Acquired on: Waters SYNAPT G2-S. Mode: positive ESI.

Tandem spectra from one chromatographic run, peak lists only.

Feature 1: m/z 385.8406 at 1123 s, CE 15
  265.810[100]
  286.788[80]
  181.091[76]
  122.037[70]
  327.791[70]
  282.829[67]
  159.117[65]
  258.859[63]
  172.862[61]
  206.933[61]
  216.860[61]
  136.059[57]
  254.855[57]
  300.806[57]
  236.880[54]
  301.847[54]
  308.792[54]
  312.803[54]

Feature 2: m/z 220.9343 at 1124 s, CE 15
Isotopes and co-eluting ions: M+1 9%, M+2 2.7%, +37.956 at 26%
  153.916[100]
  151.058[96]
  150.912[85]
  177.049[81]
  120.954[70]
  176.886[62]
  133.911[56]
  142.063[56]
  190.916[52]

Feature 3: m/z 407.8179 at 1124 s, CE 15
  282.811[100]
  298.798[94]
  265.800[73]
  254.842[67]
  264.868[59]
  301.806[58]
  276.844[56]
  301.994[55]
  264.803[55]
  172.888[50]
  226.235[49]
  245.829[44]
  289.189[44]
  200.889[44]
  219.876[41]
  318.821[41]
  245.819[40]
  275.775[40]

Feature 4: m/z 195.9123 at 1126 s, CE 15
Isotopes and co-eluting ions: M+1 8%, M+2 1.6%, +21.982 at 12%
  107.116[100]
  156.961[88]
  149.908[60]
  156.892[50]
  120.951[45]

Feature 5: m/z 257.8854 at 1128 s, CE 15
  119.864[100]
  124.053[92]
  180.918[79]
  182.013[71]
  139.864[58]
  189.862[53]
  140.917[52]
  140.069[50]
  218.892[50]
  141.071[47]
  160.914[47]

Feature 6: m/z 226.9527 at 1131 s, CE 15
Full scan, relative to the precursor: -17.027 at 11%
  128.908[100]
  132.903[100]
  189.053[65]
  149.908[56]
  156.886[54]
  149.918[49]
  158.001[46]
  167.868[41]
  167.921[41]

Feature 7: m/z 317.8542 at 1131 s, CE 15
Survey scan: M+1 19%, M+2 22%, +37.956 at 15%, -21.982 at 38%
  216.833[100]
  172.936[73]
  132.961[64]
  237.873[63]
  219.109[59]
  264.880[58]
  273.848[49]
  171.853[47]
  240.861[47]
  202.827[47]
  114.917[47]
  195.863[46]
  257.821[44]
  172.861[42]
  260.838[41]
  175.847[41]
  184.893[39]
  277.130[39]

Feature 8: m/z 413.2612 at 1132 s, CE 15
  413.261[100]
  283.159[46]
  301.151[38]
  150.179[37]
  249.831[37]
  377.789[34]
  170.090[31]
  260.793[30]
  122.948[30]
  285.750[29]
  291.810[28]
  376.759[28]
  242.863[27]
  257.818[27]
  386.318[27]
  267.799[26]
  395.752[26]
  300.818[25]

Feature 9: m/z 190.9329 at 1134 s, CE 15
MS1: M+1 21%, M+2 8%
  132.906[100]
  125.077[51]
  159.128[42]
  135.046[38]
  107.050[34]
  187.919[31]
  107.134[30]
  150.912[24]
  122.125[21]
  152.911[21]
  136.047[18]
  122.972[17]
  134.905[16]
  107.047[11]

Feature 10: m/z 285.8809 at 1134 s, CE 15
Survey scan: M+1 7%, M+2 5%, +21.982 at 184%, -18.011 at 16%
  209.873[100]
  227.885[29]
  250.904[8]
  234.840[8]
  210.867[7]
  212.872[7]
  211.871[7]
  229.868[7]
  252.901[7]
  172.861[7]
  210.053[5]
  171.851[5]
  228.105[5]
  210.876[5]
  142.932[5]
  148.004[5]
  209.916[5]
  162.879[5]

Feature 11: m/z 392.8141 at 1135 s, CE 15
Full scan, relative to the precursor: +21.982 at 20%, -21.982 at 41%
  151.049[100]
  308.820[72]
  260.792[63]
  246.854[55]
  156.894[50]
  165.046[48]
  114.917[46]
  204.832[40]
  303.828[36]
  291.847[34]
  227.835[28]
  286.793[27]
  112.921[26]
  288.785[26]
  221.259[24]
  113.961[23]
  156.889[22]
  260.842[22]

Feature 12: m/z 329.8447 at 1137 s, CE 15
  250.838[100]
  149.027[99]
  153.074[55]
  213.831[52]
  132.903[49]
  187.021[49]
  199.828[45]
  244.906[41]
  248.842[39]
  151.010[38]
  232.826[38]
  255.846[34]
  240.874[33]
  269.841[33]
  175.112[31]
  230.890[30]
  252.848[30]
  301.795[28]

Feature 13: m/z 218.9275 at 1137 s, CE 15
  128.052[100]
  168.924[66]
  122.911[56]
  133.904[47]

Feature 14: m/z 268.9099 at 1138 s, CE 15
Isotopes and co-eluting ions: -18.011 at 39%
  132.906[100]
  192.871[82]
  261.944[71]
  228.885[59]
  211.016[57]
  202.888[53]
  227.884[53]
  238.183[45]
  171.859[37]
  189.868[37]
  193.867[33]
  112.921[31]
  156.865[31]
  154.901[29]
  230.892[29]
  128.874[27]
  190.850[27]

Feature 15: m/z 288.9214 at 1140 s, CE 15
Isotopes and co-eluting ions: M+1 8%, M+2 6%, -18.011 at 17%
  206.902[100]
  172.861[75]
  210.873[71]
  248.230[51]
  211.887[44]
  212.871[41]
  206.897[38]
  144.870[37]
  264.802[35]
  211.874[35]
  212.862[35]
  135.078[34]
  220.093[34]
  150.914[33]
  256.868[33]
  242.871[33]
  209.874[31]
  126.879[30]

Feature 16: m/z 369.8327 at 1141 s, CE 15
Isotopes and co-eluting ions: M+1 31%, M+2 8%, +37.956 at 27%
  261.831[100]
  101.004[76]
  272.796[60]
  189.980[59]
  270.851[54]
  277.806[44]
  288.851[43]
  308.837[42]
  336.872[39]
  235.838[36]
  310.798[35]
  238.861[34]
  174.843[33]
  354.159[33]
  198.921[32]
  255.081[29]
  248.863[26]
  189.833[25]

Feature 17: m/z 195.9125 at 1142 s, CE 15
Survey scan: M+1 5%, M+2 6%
  111.894[100]
  170.061[97]
  147.815[73]
  183.824[71]
  150.916[63]
  119.057[61]
  156.893[58]
  135.110[48]

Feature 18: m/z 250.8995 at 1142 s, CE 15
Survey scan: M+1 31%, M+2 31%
  149.907[100]
  132.902[85]
  176.895[56]
  160.860[54]
  152.915[51]
  133.913[46]
  192.091[44]
  194.961[39]
  116.934[39]
  225.127[35]
  154.052[34]
  169.870[34]
  130.049[32]
  133.104[32]
  140.873[32]
  126.876[32]
  128.870[31]
  167.916[28]

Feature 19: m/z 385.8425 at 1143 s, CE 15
  347.356[100]
  266.809[94]
  254.841[60]
  269.837[58]
  226.889[55]
  295.944[55]
  321.822[54]
  262.804[51]
  295.848[49]
  287.029[48]
  191.887[46]
  194.882[46]
  269.859[46]
  160.841[43]
  233.835[43]
  256.851[42]
  254.857[41]
  272.858[40]

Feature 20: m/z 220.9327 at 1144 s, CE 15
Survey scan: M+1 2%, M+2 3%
  133.911[100]
  153.919[55]
  162.914[54]
  133.922[52]
  147.909[43]
  130.898[41]
  113.907[39]
  207.032[38]
  150.914[36]
  157.875[36]
  151.922[34]
  133.916[32]
  138.075[32]
  111.896[29]
  120.954[29]
  127.866[29]
  157.895[27]
  187.025[25]

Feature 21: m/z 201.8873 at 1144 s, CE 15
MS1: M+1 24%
  140.826[100]
  149.908[93]
  108.983[68]
  168.922[68]
  124.035[64]

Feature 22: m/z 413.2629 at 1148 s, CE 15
  292.824[100]
  299.817[96]
  284.824[90]
  329.812[85]
  312.830[83]
  353.059[81]
  413.264[78]
  301.136[75]
  250.844[73]
  282.156[71]
  207.979[71]
  281.802[69]
  352.818[69]
  308.804[65]
  265.812[62]
  268.854[62]
  287.788[62]
  357.807[62]

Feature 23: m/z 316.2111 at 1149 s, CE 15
  189.829[100]
  120.941[92]
  287.848[77]
  211.851[54]
  171.862[53]
  206.825[53]
  300.850[53]
  196.874[44]
  207.841[44]
  254.870[42]
  175.832[39]
  184.894[39]
  218.992[39]
  186.878[36]
  191.846[36]
  240.844[36]
  170.903[35]
  253.829[35]

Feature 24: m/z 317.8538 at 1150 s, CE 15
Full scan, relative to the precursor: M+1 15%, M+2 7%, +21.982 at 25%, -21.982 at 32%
  303.852[100]
  100.998[79]
  225.835[66]
  111.978[43]
  268.991[34]
  215.834[32]
  230.877[29]
  180.893[27]
  144.870[27]
  169.970[26]
  199.831[25]
  191.861[24]
  132.903[23]
  200.842[23]
  229.865[23]
  120.875[22]
  282.885[22]
  214.908[21]

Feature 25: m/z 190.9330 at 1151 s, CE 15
  135.043[100]
  107.046[79]
  132.905[75]
  135.903[67]
  133.905[46]
  168.926[46]
  152.915[44]
  127.865[32]
  164.073[26]
  151.914[26]
  150.912[25]

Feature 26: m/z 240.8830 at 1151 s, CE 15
  143.953[100]
  150.916[100]
  216.938[96]
  132.905[89]
  211.925[89]
  168.906[85]
  171.859[70]
  184.940[70]
  120.952[59]
  202.827[59]
  133.907[56]
  156.862[56]

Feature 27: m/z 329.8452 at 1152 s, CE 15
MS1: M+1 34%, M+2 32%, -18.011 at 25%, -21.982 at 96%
  249.833[100]
  217.843[66]
  214.916[55]
  232.826[45]
  267.840[38]
  205.882[34]
  250.833[29]
  269.839[28]
  202.056[26]
  251.831[25]
  226.901[24]
  290.853[23]
  270.872[22]
  165.922[21]
  209.872[21]
  265.867[21]
  214.853[21]
  256.862[21]

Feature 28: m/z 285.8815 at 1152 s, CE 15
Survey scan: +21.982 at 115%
  209.873[100]
  209.877[38]
  227.881[36]
  128.872[36]
  210.878[26]
  172.862[20]
  212.869[17]
  229.869[16]
  227.887[16]
  132.904[13]
  140.961[13]
  230.882[11]
  157.894[11]
  190.874[11]
  240.196[11]
  194.868[10]
  211.903[10]
  250.897[10]

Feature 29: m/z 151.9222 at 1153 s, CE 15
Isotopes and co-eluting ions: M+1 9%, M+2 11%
  114.948[100]
  119.135[96]
  111.153[76]
  114.046[76]

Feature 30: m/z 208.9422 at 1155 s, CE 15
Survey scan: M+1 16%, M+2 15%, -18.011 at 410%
  194.906[100]
  150.917[76]
  149.908[76]
  132.958[60]
  150.911[53]

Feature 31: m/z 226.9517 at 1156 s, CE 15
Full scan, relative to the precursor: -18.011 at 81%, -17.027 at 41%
  185.887[100]
  161.910[68]
  169.481[60]

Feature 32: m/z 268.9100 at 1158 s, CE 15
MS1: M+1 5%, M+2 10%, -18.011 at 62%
  209.873[100]
  180.915[88]
  230.891[78]
  189.871[75]
  204.907[64]
  172.857[62]
  171.859[60]
  194.922[60]
  233.857[60]
  192.877[58]
  141.962[56]
  179.143[48]
  138.916[48]
  189.866[45]
  176.913[44]
  186.877[44]
  228.267[44]
  264.916[44]

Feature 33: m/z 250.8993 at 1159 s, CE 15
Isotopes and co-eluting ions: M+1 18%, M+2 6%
  149.910[100]
  133.915[69]
  178.907[64]
  112.086[55]
  170.978[52]
  151.905[50]
  175.876[40]
  187.826[38]
  196.920[38]
  218.892[33]
  131.917[31]
  117.071[30]
  134.923[30]
  182.916[29]
  119.902[28]
  148.036[28]
  217.868[28]
  149.917[27]

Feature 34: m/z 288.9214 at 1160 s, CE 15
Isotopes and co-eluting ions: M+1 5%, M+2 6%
  210.872[100]
  212.872[75]
  211.870[74]
  206.884[64]
  128.877[51]
  142.889[49]
  124.902[41]
  229.878[40]
  210.880[39]
  201.829[36]
  187.859[31]
  201.872[29]
  206.855[28]
  254.863[27]
  146.061[26]
  184.883[26]
  185.084[26]
  156.871[25]

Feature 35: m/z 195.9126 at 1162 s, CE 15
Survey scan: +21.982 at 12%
  120.952[100]
  125.006[41]
  136.989[28]
  188.891[23]
  151.921[19]
  115.054[18]
  130.903[16]
  161.072[16]
  179.069[14]

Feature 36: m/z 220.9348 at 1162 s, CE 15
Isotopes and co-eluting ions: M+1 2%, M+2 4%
  133.911[100]
  219.101[50]
  132.906[49]
  201.829[25]
  148.919[18]
  157.903[18]
  178.080[18]
  144.870[17]
  208.112[17]
  133.906[15]
  130.907[14]
  130.922[14]
  111.891[12]
  130.897[12]
  219.178[12]

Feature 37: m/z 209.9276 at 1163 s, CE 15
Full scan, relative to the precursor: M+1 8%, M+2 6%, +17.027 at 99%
  132.904[100]
  167.919[47]
  133.904[40]
  150.919[37]
  149.906[34]
  150.912[32]
  123.167[26]
  168.959[24]
  130.900[16]
  149.911[16]
  151.914[15]
  168.923[13]
  191.937[13]
  152.150[12]
  134.061[11]
  150.908[11]
  151.900[10]
  185.952[10]

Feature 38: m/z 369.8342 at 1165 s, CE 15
  227.792[100]
  181.059[91]
  208.949[85]
  121.050[83]
  180.873[78]
  192.859[76]
  269.837[74]
  206.918[65]
  248.831[65]
  245.813[61]
  351.152[61]
  194.964[59]
  205.087[59]
  228.852[56]
  297.797[54]
  151.905[52]
  286.789[50]
  293.683[50]

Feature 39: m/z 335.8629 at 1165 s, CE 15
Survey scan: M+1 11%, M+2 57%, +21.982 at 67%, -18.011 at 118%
  146.994[100]
  224.912[83]
  171.860[75]
  273.862[66]
  278.816[66]
  254.849[63]
  278.862[63]
  187.829[58]
  188.861[53]
  200.840[53]
  188.840[52]
  233.839[51]
  172.886[49]
  150.920[47]
  319.892[47]
  168.923[46]
  207.880[46]
  313.077[44]

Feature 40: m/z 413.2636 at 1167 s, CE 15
  351.751[100]
  355.802[100]
  308.828[98]
  276.767[96]
  160.884[87]
  413.268[84]
  294.799[78]
  234.813[76]
  248.813[76]
  303.852[76]
  261.756[73]
  204.833[71]
  322.765[69]
  237.852[62]
  276.832[62]
  327.267[60]
  212.887[58]
  249.834[58]

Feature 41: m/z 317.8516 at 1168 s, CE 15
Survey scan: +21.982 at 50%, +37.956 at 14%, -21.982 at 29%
  251.883[100]
  172.863[80]
  288.858[74]
  306.284[74]
  186.854[67]
  222.881[63]
  255.889[61]
  169.868[59]
  214.781[59]
  274.956[57]
  192.886[54]
  252.835[54]
  262.825[54]
  134.896[48]
  232.917[48]
  198.837[46]
  230.814[43]
  233.844[43]

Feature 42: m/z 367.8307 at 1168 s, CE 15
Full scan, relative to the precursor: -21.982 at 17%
  311.834[100]
  266.845[75]
  204.839[45]
  178.075[42]
  204.834[42]
  203.851[39]
  274.796[33]
  150.916[29]
  249.213[29]
  267.855[28]
  244.798[27]
  308.846[27]
  310.766[25]
  248.830[25]
  302.836[25]
  206.825[24]
  113.909[23]
  157.898[23]

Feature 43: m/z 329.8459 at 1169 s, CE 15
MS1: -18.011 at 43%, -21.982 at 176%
  249.833[100]
  267.843[90]
  231.820[57]
  269.838[57]
  199.833[54]
  232.821[54]
  265.847[49]
  249.824[48]
  232.838[37]
  208.888[36]
  228.889[36]
  175.832[34]
  178.978[34]
  158.928[32]
  140.918[31]
  125.999[30]
  326.017[30]
  178.930[29]

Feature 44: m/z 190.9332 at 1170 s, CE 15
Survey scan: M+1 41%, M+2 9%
  107.053[100]
  132.908[89]
  107.048[87]
  135.043[47]
  101.853[45]
  134.894[45]
  134.908[43]
  137.101[32]
  157.202[28]
  132.904[27]

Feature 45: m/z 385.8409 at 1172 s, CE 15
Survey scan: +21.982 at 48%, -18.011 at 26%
  256.852[100]
  254.842[71]
  355.184[70]
  316.805[69]
  204.829[51]
  368.828[48]
  206.899[45]
  343.810[44]
  255.102[41]
  332.801[38]
  296.903[37]
  290.816[36]
  280.806[34]
  287.795[34]
  265.781[33]
  301.848[33]
  307.754[33]
  265.806[32]

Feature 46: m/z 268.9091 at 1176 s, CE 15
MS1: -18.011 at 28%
  206.903[100]
  189.869[67]
  209.871[61]
  133.022[60]
  153.971[60]
  200.976[43]
  206.897[43]
  211.089[40]
  165.064[39]
  155.859[37]
  132.904[36]
  214.005[36]
  106.994[34]
  118.923[33]
  135.874[31]
  198.932[30]
  208.825[30]
  134.017[28]

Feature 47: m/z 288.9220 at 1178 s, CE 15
  128.871[100]
  206.897[89]
  197.874[88]
  105.984[84]
  132.902[72]
  209.874[72]
  210.870[72]
  156.869[63]
  152.051[60]
  227.880[58]
  272.155[58]
  255.874[56]
  232.886[54]
  229.850[53]
  250.833[52]
  180.923[51]
  198.921[51]
  213.854[51]

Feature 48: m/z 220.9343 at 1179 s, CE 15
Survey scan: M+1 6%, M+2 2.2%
  133.910[100]
  132.905[83]
  148.917[69]
  163.077[58]
  149.905[50]
  145.916[42]
  150.913[39]
  113.908[35]
  177.049[33]
  161.890[29]

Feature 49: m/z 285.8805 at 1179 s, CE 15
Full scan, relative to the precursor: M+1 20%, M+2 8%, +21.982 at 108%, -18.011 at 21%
  209.873[100]
  211.875[14]
  210.868[10]
  229.875[9]
  132.905[8]
  210.877[8]
  229.861[8]
  183.114[6]
  231.954[6]
  185.219[6]
  252.965[6]
  196.855[4]
  225.876[4]

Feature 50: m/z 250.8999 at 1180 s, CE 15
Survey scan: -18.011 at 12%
  150.914[100]
  132.903[94]
  123.955[44]
  151.904[44]
  194.919[41]
  130.899[37]
  149.908[33]
  151.926[33]
  155.880[29]
  149.903[27]
  148.912[25]
  172.866[25]
  186.910[24]
  134.102[23]
  145.874[23]
  122.099[22]
  148.930[19]
  134.901[19]

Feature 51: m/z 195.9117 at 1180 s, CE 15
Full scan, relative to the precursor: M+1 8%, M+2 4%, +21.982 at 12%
  184.091[100]
  151.920[96]
  120.957[88]
  177.897[81]

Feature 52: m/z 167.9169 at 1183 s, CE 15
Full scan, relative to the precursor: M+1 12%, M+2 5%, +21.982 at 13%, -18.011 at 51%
  102.946[100]

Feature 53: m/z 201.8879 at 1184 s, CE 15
  112.967[100]
  128.913[46]

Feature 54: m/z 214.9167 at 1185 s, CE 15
  202.085[100]
  140.919[44]
  173.865[41]
  132.902[31]

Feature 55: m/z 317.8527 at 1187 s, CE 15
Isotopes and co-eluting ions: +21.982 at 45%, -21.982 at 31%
  236.880[100]
  117.995[47]
  211.855[42]
  201.845[38]
  291.849[35]
  236.873[31]
  199.860[31]
  191.214[30]
  172.989[26]
  234.961[26]
  114.917[25]
  191.831[25]
  213.832[25]
  232.995[24]
  264.877[24]
  303.081[24]
  218.863[23]
  218.876[23]

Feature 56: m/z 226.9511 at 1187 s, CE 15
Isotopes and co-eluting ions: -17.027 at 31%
  132.906[100]
  149.906[88]
  150.913[57]
  167.914[36]
  156.890[33]
  172.891[23]
  151.835[22]
  216.935[21]
  112.899[18]
  168.910[15]
  167.920[14]
  191.932[12]
  120.901[12]
  140.002[12]
  186.928[12]
  192.906[12]
  152.904[11]

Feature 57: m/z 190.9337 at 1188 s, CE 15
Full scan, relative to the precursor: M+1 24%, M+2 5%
  107.051[100]
  132.903[84]
  168.922[67]
  168.926[50]
  133.907[47]
  104.958[45]
  130.921[42]
  150.914[37]
  135.046[31]
  173.021[29]
  129.073[26]
  132.899[26]

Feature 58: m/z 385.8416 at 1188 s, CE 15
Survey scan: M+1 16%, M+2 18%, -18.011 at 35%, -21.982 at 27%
  264.798[100]
  278.836[82]
  257.853[74]
  204.871[71]
  326.802[69]
  185.134[62]
  248.833[62]
  163.908[61]
  183.013[60]
  265.825[57]
  283.788[57]
  301.838[55]
  371.808[53]
  206.933[52]
  266.792[52]
  294.836[52]
  326.826[52]
  228.855[50]

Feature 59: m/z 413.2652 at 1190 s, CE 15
  217.797[100]
  251.800[85]
  329.805[75]
  265.817[73]
  265.808[65]
  102.882[46]
  228.934[46]
  144.931[45]
  278.803[45]
  249.791[44]
  379.769[44]
  205.838[42]
  189.016[37]
  247.783[37]
  264.802[37]
  266.812[37]
  279.837[37]
  355.806[37]

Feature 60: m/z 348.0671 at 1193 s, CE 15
  204.831[100]
  288.313[27]
  309.794[27]
  204.839[24]
  136.061[22]
  202.840[21]
  329.854[20]
  287.819[19]
  266.831[17]
  222.844[14]
  206.052[13]
  173.214[13]
  248.823[12]
  287.849[12]
  232.973[12]
  206.834[11]
  302.059[11]
  216.934[11]

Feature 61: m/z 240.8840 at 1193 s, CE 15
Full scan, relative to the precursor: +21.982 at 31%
  140.917[100]
  206.928[82]
  179.961[65]
  200.085[65]
  181.110[47]
  113.936[44]
  198.925[41]

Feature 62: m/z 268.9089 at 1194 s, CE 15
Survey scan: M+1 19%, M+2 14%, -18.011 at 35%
  184.041[100]
  139.886[93]
  206.900[80]
  233.985[80]
  192.873[75]
  228.932[73]
  199.852[71]
  171.861[67]
  194.873[67]
  207.882[67]
  232.837[67]
  178.922[62]
  127.885[58]
  178.932[53]
  228.888[49]
  208.868[47]
  209.875[47]
  211.887[47]

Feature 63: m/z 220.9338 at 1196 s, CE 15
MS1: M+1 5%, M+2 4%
  133.912[100]
  151.927[41]
  134.894[34]
  169.933[27]
  132.904[24]
  134.901[18]
  173.096[17]
  136.085[16]
  165.046[15]
  169.922[15]
  150.917[14]
  138.011[14]
  165.103[13]
  134.906[12]
  138.913[11]
  143.069[11]
  178.077[11]
  191.001[11]

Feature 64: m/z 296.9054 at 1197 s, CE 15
  171.858[100]
  189.872[85]
  209.874[26]
  262.894[24]
  191.867[23]
  269.016[21]
  212.882[18]
  234.865[17]
  210.870[17]
  266.997[15]
  207.880[14]
  217.864[13]
  270.060[13]
  266.782[13]
  140.018[12]
  242.877[12]
  216.856[11]
  155.878[11]

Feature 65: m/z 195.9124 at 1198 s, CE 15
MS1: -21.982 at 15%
  152.062[100]
  108.053[78]
  165.099[63]
  120.953[54]
  121.952[49]
  169.066[49]
  107.051[46]
  149.905[46]
  179.902[41]
  135.904[37]
  167.070[37]

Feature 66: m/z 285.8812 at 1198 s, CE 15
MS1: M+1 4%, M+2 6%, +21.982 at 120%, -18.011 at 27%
  209.873[100]
  227.884[33]
  211.868[10]
  192.870[10]
  210.874[8]
  229.877[8]
  226.896[7]
  242.143[7]
  192.883[6]
  130.898[6]
  132.901[6]
  152.902[6]
  162.880[6]
  167.942[6]
  188.855[6]
  199.083[6]
  209.951[6]
  210.885[6]

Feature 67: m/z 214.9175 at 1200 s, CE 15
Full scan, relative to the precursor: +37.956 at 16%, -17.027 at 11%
  140.915[100]
  113.970[70]
  149.908[51]
  201.048[34]
  198.936[31]
  118.923[30]
  132.902[30]
  147.043[28]
  122.077[27]
  151.914[26]
  104.851[20]
  136.907[20]
  129.907[20]

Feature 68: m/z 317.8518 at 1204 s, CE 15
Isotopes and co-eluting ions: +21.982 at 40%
  208.853[100]
  177.094[75]
  219.802[72]
  260.850[72]
  240.835[66]
  262.832[61]
  238.872[58]
  250.080[56]
  200.880[54]
  213.831[54]
  214.827[54]
  174.883[52]
  243.829[52]
  211.854[51]
  232.837[51]
  236.876[46]
  224.893[39]
  250.844[39]

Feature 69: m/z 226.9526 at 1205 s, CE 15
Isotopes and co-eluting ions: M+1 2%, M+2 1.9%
  132.904[100]
  174.897[59]
  149.911[56]
  150.918[54]
  188.876[47]
  142.079[45]
  156.892[45]
  150.914[31]
  134.920[28]
  169.868[24]
  168.926[23]
  134.904[22]
  167.922[20]
  212.119[20]
  214.846[19]
  133.134[16]

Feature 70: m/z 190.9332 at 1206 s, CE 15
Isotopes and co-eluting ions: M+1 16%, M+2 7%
  132.904[100]
  144.942[47]
  130.929[44]
  151.916[32]
  134.891[28]
  173.932[26]
  168.923[24]
  122.968[22]
  116.933[19]
  135.046[19]
  120.077[18]
  150.918[16]
  117.933[15]
  122.039[13]

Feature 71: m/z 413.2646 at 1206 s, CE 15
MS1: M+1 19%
  340.807[100]
  357.810[89]
  309.797[86]
  327.939[86]
  357.032[82]
  413.260[65]
  273.889[63]
  295.849[56]
  258.903[54]
  351.761[54]
  265.808[54]
  232.847[53]
  338.759[53]
  341.002[53]
  399.885[51]
  282.806[49]
  371.796[49]
  208.920[47]

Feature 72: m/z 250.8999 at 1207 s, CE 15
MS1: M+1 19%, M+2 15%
  132.905[100]
  116.934[94]
  133.906[71]
  132.901[67]
  233.837[61]
  194.906[59]
  149.903[55]
  190.953[51]
  150.910[49]
  140.034[47]
  151.925[47]
  188.863[40]
  243.872[40]
  197.896[37]
  186.909[36]
  152.917[33]
  168.932[32]
  204.820[32]

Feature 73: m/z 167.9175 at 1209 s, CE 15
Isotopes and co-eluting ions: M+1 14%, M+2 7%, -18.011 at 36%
  146.882[100]
  152.086[84]
  105.057[74]
  132.901[72]

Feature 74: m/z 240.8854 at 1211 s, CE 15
  119.086[100]
  229.070[77]
  166.928[55]
  160.022[43]
  155.863[38]
  198.930[36]
  133.067[32]
